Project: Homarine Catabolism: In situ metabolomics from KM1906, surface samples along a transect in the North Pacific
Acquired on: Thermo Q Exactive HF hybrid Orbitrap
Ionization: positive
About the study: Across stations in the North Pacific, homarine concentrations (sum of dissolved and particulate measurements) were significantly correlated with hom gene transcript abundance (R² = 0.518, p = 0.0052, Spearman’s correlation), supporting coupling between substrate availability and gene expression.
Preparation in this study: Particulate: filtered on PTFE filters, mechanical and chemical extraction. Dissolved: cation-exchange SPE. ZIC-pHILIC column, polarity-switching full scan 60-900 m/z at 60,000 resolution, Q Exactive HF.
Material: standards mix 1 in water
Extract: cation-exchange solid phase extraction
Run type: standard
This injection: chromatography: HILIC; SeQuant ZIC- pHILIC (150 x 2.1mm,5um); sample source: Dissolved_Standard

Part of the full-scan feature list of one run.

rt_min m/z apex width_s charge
4.51 309.041 1.4e5 35 -
4.53 85.029 7.5e5 45 -
4.56 184.170 2.9e5 409 -
4.56 266.124 2.7e5 46 -
4.56 233.076 1.5e5 41 -
4.58 233.152 7.3e5 7 -
4.59 232.154 1.6e8 45 1
4.59 235.162 1.8e5 23 -
4.61 173.081 4.3e5 47 -
4.64 521.098 2.1e5 16 -
4.67 347.150 1.4e5 25 -
4.68 137.059 1.7e6 29 -
4.68 91.030 1.4e5 15 -
4.70 60.045 5.0e5 42 -
4.71 431.101 2.5e5 23 -
4.71 128.954 1.7e5 101 -
4.73 136.062 9.0e7 29 1
4.73 92.038 1.1e6 11 -
4.73 386.043 5.0e5 26 -
4.73 102.092 2.9e5 82 -
4.73 349.145 1.4e5 9 -
4.73 239.010 1.3e5 29 -
4.73 212.074 1.3e5 14 -
4.74 119.036 4.8e5 30 -
4.74 112.062 1.4e5 16 -
4.78 81.045 1.6e5 370 -
4.78 138.062 1.3e5 19 -
4.81 177.089 2.0e5 24 -
4.81 274.274 1.7e5 129 -
4.81 149.060 1.3e5 37 -
4.84 492.325 1.6e5 84 -
4.85 230.248 1.3e5 13 -
4.87 114.092 4.6e5 27 -
4.91 124.087 8.5e5 30 -
4.91 249.121 7.7e5 19 1
4.91 210.050 1.7e5 26 -
4.93 92.038 1.1e6 150 -
4.94 116.107 2.7e5 269 -
4.96 166.087 8.2e6 34 -
4.96 125.071 2.6e5 125 -
4.97 103.055 7.0e5 35 -
5.00 120.081 7.3e6 32 1
5.00 95.025 1.8e5 279 -
5.02 167.090 8.0e5 35 -
5.07 228.129 4.1e5 25 -
5.07 116.071 2.3e5 30 -
5.08 364.047 2.4e5 30 -
5.08 249.107 1.3e5 18 -
5.13 114.067 8.1e7 31 1
5.13 227.125 4.7e6 27 -
5.13 115.064 9.3e5 30 1
5.13 166.098 1.4e5 113 -
5.14 136.049 6.8e5 27 -
5.14 163.076 1.5e5 506 -
5.51 113.108 4.6e5 4 -
5.65 128.954 1.6e5 77 -
5.66 112.062 1.9e5 14 -
5.72 148.061 5.6e5 39 1
5.74 114.092 4.9e5 71 -
5.80 88.076 6.3e5 215 -
5.86 61.040 3.3e6 25 1
5.86 60.082 9.8e5 16 1
5.89 111.092 2.3e5 52 -
5.92 156.139 1.7e5 127 -
5.95 218.139 4.9e7 40 1
5.95 113.108 4.7e5 38 -
6.01 85.029 3.2e5 45 -
6.05 95.025 1.7e5 65 -
6.12 276.196 9.1e5 742 -
6.12 124.087 8.4e5 148 -
6.17 114.092 4.9e5 12 -
6.24 113.108 3.9e5 6 -
6.28 114.067 6.9e5 4 -
6.29 247.167 8.6e5 331 1
6.29 113.108 4.0e5 9 -
6.45 113.108 4.0e5 82 -
6.45 111.092 2.1e5 95 -
6.45 388.209 1.6e5 75 -
6.57 162.076 3.9e5 27 -
6.57 76.040 1.4e5 29 -
6.62 125.071 2.7e5 125 -
6.65 232.155 3.2e6 4 1
6.65 114.067 1.9e6 4 -
6.65 136.062 1.6e6 4 -
6.65 166.086 1.7e5 4 -
6.67 118.050 1.3e5 30 -
6.76 144.102 1.5e7 28 1
6.82 232.155 2.0e6 4 1
6.82 114.067 1.9e6 3 -
6.82 136.062 9.6e5 4 1
6.82 166.087 1.9e5 4 -
6.82 225.207 1.7e5 125 -
6.82 98.072 1.7e5 4 -
6.82 137.027 1.3e5 32 -
6.83 219.170 1.8e5 18 -
6.91 229.122 4.3e6 25 -
6.92 76.076 2.5e7 27 1
6.92 104.053 5.5e5 9 -
6.92 95.025 1.4e5 8 -
6.94 184.064 5.4e7 26 1
6.94 104.107 2.5e6 26 1
6.94 77.080 8.2e5 27 1
6.94 287.127 7.7e5 28 -
6.94 151.144 6.9e5 20 1
6.94 114.067 6.9e5 5 -
6.94 72.082 3.7e5 67 -
6.96 333.115 9.5e5 18 -
6.96 287.164 5.1e5 17 -
6.96 242.117 4.7e5 26 -
6.96 257.153 2.7e5 25 -
6.96 112.062 2.1e5 4 -
6.96 190.072 1.9e5 27 -
6.96 272.164 1.5e5 24 -
6.96 405.077 1.4e5 16 -
6.97 185.063 2.9e5 25 -
6.98 230.125 2.9e5 26 -
6.98 134.035 1.3e5 25 -
7.01 207.050 1.9e5 24 -
7.03 315.159 8.2e5 27 -
7.03 87.100 1.7e5 30 -
7.03 231.099 1.4e5 25 -
7.04 389.103 8.3e5 18 1
7.04 208.042 1.6e5 25 -
7.06 150.059 9.3e6 24 1
7.06 206.046 3.2e6 28 -
7.06 222.020 7.5e5 27 -
7.06 104.053 6.6e5 13 1
7.06 245.117 3.0e5 26 -
7.06 135.028 1.3e5 21 -
7.07 133.032 2.2e6 23 -
7.09 83.061 1.1e6 43 -
7.11 102.055 1.3e5 28 -
7.13 244.112 4.8e5 23 -
7.15 132.102 8.3e6 52 1
7.15 86.097 3.1e6 30 -
7.15 130.050 3.6e5 30 -
7.21 87.100 2.0e5 14 -
7.25 75.056 2.2e5 59 -
7.25 81.045 1.4e5 223 -
7.31 95.025 1.6e5 473 -
7.33 60.045 4.5e5 125 -
7.36 118.066 1.2e6 10 -
7.36 92.037 8.7e5 5 -
7.36 141.114 1.6e5 104 -
7.36 192.024 1.3e5 24 -
7.38 116.107 2.2e5 64 -
7.38 148.061 1.8e5 37 -
7.44 60.065 1.9e5 67 -
7.45 62.061 6.6e5 82 -
7.45 176.140 5.1e5 19 -
7.45 145.050 2.2e5 15 -
7.45 204.883 1.3e5 25 -
7.47 85.029 9.8e5 23 1
7.47 60.045 5.6e5 96 -
7.47 119.084 4.5e5 21 -
7.48 204.123 1.3e8 23 1
7.48 118.087 1.2e8 23 1
7.48 244.106 1.7e5 23 -
7.50 227.281 1.3e5 26 -
7.53 83.061 1.2e6 68 -
7.53 92.037 1.0e6 203 -
7.53 237.912 2.4e5 4 -
7.53 203.368 1.4e5 14 -
7.54 114.092 5.4e5 88 -
7.54 128.954 3.2e5 28 -
7.56 165.114 1.4e5 107 -
7.56 207.130 1.3e5 10 -
7.61 171.113 1.1e6 216 -
7.67 234.097 4.5e5 21 -
7.68 86.061 3.6e5 98 -
7.77 266.124 3.7e6 22 1
7.77 125.071 2.0e5 84 -
7.98 138.055 1.6e7 21 -
7.98 102.128 3.7e5 24 1
8.02 139.058 1.1e6 20 1
8.04 128.954 3.1e5 42 -
8.06 114.092 4.6e5 32 -
8.06 130.159 3.0e5 250 -
8.07 103.956 1.4e5 66 -
8.19 73.085 1.3e5 18 -
8.21 105.074 2.4e6 22 1
8.22 244.112 1.4e5 22 1
8.24 118.087 8.2e6 24 -
8.24 105.068 2.0e5 21 -
8.25 104.071 5.2e7 22 1
8.27 72.082 2.9e6 24 -
8.27 354.051 1.5e5 24 -
8.29 119.090 4.6e5 24 -
8.48 112.062 2.3e5 13 -
8.56 114.092 4.9e5 25 -
8.56 75.100 1.5e5 19 -
8.57 124.087 5.5e5 10 -
8.62 295.129 1.4e7 18 1
8.62 166.086 1.8e5 17 -
8.64 317.111 1.1e6 17 1
8.64 190.108 7.0e5 165 -
8.64 120.081 5.5e5 18 -
8.64 123.044 2.0e5 5 -
8.65 301.137 2.2e5 18 1
8.65 127.073 1.5e5 98 -
